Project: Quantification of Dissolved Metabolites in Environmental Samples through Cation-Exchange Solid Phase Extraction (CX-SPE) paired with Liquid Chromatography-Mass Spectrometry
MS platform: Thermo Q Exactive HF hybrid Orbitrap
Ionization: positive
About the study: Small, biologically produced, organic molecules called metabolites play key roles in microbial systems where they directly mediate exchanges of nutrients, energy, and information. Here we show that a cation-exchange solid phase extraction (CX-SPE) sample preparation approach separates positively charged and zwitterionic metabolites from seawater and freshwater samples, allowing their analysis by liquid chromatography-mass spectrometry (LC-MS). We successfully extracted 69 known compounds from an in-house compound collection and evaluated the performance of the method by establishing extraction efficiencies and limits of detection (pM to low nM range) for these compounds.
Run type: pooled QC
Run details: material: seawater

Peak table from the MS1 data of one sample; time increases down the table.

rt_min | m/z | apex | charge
5.61 | 262.144 | 4.3e4 | -
5.61 | 226.108 | 3.7e4 | -
5.61 | 181.112 | 3.6e4 | -
5.61 | 475.297 | 3.6e4 | -
5.63 | 65.027 | 6.0e4 | -
5.63 | 256.264 | 2.6e4 | -
5.63 | 167.118 | 2.1e4 | -
5.63 | 141.139 | 2.0e4 | -
5.64 | 98.985 | 5.2e4 | -
5.64 | 224.100 | 3.0e4 | -
5.64 | 123.081 | 2.8e4 | -
5.64 | 234.185 | 2.2e4 | -
5.64 | 259.148 | 2.1e4 | -
5.64 | 352.260 | 1.8e4 | -
5.64 | 230.118 | 1.7e4 | -
5.66 | 292.014 | 8.9e4 | -
5.66 | 277.922 | 5.6e4 | -
5.66 | 158.081 | 4.6e4 | -
5.66 | 573.987 | 3.6e4 | -
5.66 | 310.311 | 2.5e4 | -
5.66 | 177.114 | 2.0e4 | -
5.67 | 148.993 | 6.2e4 | -
5.67 | 320.058 | 3.9e4 | -
5.67 | 362.900 | 3.7e4 | -
5.67 | 590.064 | 3.7e4 | -
5.67 | 246.134 | 3.0e4 | -
5.67 | 215.103 | 2.5e4 | -
5.67 | 158.097 | 2.3e4 | -
5.67 | 94.053 | 1.8e4 | -
5.67 | 261.160 | 1.7e4 | -
5.69 | 228.123 | 1.3e5 | -
5.69 | 384.222 | 9.8e4 | -
5.69 | 124.040 | 8.8e4 | -
5.69 | 98.091 | 5.3e4 | -
5.69 | 336.326 | 5.1e4 | -
5.69 | 401.248 | 4.9e4 | -
5.69 | 424.599 | 4.9e4 | -
5.69 | 255.220 | 3.1e4 | -
5.69 | 179.118 | 3.0e4 | -
5.69 | 151.092 | 2.7e4 | -
5.69 | 354.051 | 2.3e4 | -
5.69 | 410.184 | 2.2e4 | -
5.69 | 135.081 | 2.2e4 | -
5.70 | 181.102 | 1.1e5 | -
5.70 | 103.055 | 8.9e4 | -
5.70 | 132.066 | 4.0e4 | -
5.70 | 154.086 | 2.6e4 | -
5.70 | 397.398 | 2.6e4 | -
5.70 | 105.034 | 2.5e4 | -
5.70 | 323.175 | 2.0e4 | -
5.70 | 150.091 | 1.8e4 | -
5.72 | 127.050 | 1.1e5 | -
5.72 | 127.125 | 6.0e4 | -
5.72 | 173.130 | 4.5e4 | -
5.72 | 195.113 | 2.8e4 | -
5.72 | 154.050 | 2.4e4 | -
5.72 | 136.076 | 2.3e4 | -
5.73 | 135.097 | 8.2e4 | -
5.73 | 487.654 | 4.1e4 | -
5.73 | 298.176 | 2.6e4 | -
5.73 | 316.175 | 2.1e4 | -
5.73 | 182.081 | 2.0e4 | -
5.75 | 202.108 | 2.4e4 | -
5.75 | 318.300 | 1.9e4 | -
5.75 | 220.170 | 1.9e4 | -
5.75 | 283.165 | 1.8e4 | -
5.76 | 152.071 | 2.6e4 | -
5.76 | 398.994 | 2.4e4 | -
5.76 | 279.159 | 2.2e4 | -
5.76 | 289.176 | 2.2e4 | -
5.76 | 82.066 | 2.1e4 | -
5.76 | 294.206 | 1.6e4 | -
5.78 | 226.122 | 2.5e4 | -
5.78 | 194.129 | 1.9e4 | -
5.78 | 524.216 | 1.8e4 | -
5.79 | 420.121 | 1.0e5 | -
5.79 | 484.058 | 2.8e4 | -
5.79 | 194.104 | 2.5e4 | -
5.79 | 141.139 | 1.8e4 | -
5.81 | 67.030 | 2.7e4 | -
5.81 | 91.042 | 2.6e4 | -
5.81 | 344.228 | 2.1e4 | -
5.81 | 225.123 | 1.9e4 | -
5.81 | 164.118 | 1.8e4 | -
5.81 | 312.041 | 1.7e4 | -
5.82 | 146.118 | 2.8e4 | -
5.82 | 121.029 | 2.7e4 | -
5.82 | 215.088 | 1.9e4 | -
5.84 | 172.153 | 2.8e4 | -
5.84 | 430.019 | 2.4e4 | -
5.84 | 410.374 | 2.3e4 | -
5.84 | 397.398 | 2.0e4 | -
5.84 | 251.985 | 1.9e4 | -
5.86 | 216.066 | 2.5e4 | -
5.86 | 370.234 | 2.2e4 | -
5.86 | 154.098 | 2.0e4 | -
5.87 | 105.045 | 1.3e5 | -
5.87 | 182.103 | 3.8e4 | -
5.87 | 261.121 | 2.5e4 | -
5.89 | 163.050 | 8.9e4 | -
